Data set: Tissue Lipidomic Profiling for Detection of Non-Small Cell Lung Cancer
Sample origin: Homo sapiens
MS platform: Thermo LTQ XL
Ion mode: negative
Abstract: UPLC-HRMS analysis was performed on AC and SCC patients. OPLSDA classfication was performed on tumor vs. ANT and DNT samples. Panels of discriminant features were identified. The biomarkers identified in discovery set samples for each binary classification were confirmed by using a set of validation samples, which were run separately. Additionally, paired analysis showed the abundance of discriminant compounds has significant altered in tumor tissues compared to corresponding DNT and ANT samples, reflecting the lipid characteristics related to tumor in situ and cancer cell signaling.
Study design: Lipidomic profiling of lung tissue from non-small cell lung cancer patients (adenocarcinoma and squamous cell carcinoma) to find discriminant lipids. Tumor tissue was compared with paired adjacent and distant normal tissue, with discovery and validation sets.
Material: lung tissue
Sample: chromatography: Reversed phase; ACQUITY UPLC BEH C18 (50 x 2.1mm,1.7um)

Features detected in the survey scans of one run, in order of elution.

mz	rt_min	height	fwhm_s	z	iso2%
983.791	14.61	3.1e4	6	-	-
985.746	14.63	4.0e5	10	1	-
959.730	14.63	1.3e5	9	-	-
144.055	14.63	3.4e4	39	-	-
680.655	14.65	4.2e5	10	1	13
1011.762	14.65	3.9e5	11	1	27
988.772	14.65	2.3e5	13	1	-
918.715	14.65	8.6e4	10	1	-
1014.787	14.65	8.4e4	13	1	-
121.039	14.65	5.6e4	70	-	-
670.626	14.65	4.9e4	9	-	-
116.919	14.65	4.1e4	40	-	-
210.949	14.65	3.6e4	32	-	-
1037.777	14.67	1.9e5	10	1	-
944.732	14.67	5.7e4	12	1	-
748.642	14.67	5.6e4	9	1	-
144.990	14.67	2.6e4	18	-	-
1026.773	14.69	9.4e4	14	1	-
938.758	14.69	6.9e4	11	1	-
805.579	14.69	2.6e4	7	-	-
990.783	14.72	6.9e4	14	1	-
225.012	14.72	5.6e4	50	-	-
1151.810	14.72	3.2e4	14	-	-
1063.791	14.72	3.0e4	12	-	-
132.055	14.72	2.7e4	28	-	-
722.666	14.74	4.1e5	10	1	-
790.653	14.74	3.0e5	9	1	17
964.773	14.74	5.7e4	10	1	-
1104.064	14.74	3.8e4	19	-	-
836.647	14.74	2.8e4	6	-	-
985.796	14.76	1.4e5	13	1	19
778.649	14.76	6.6e4	21	1	-
711.668	14.76	5.1e4	11	-	-
710.613	14.76	2.8e4	16	-	-
1101.793	14.78	6.5e4	15	1	-
1011.812	14.78	2.9e4	13	-	-
1052.789	14.78	2.7e4	9	1	-
162.892	14.78	2.4e4	21	-	-
146.964	14.83	4.6e4	19	-	-
195.024	14.85	3.5e5	10	-	-
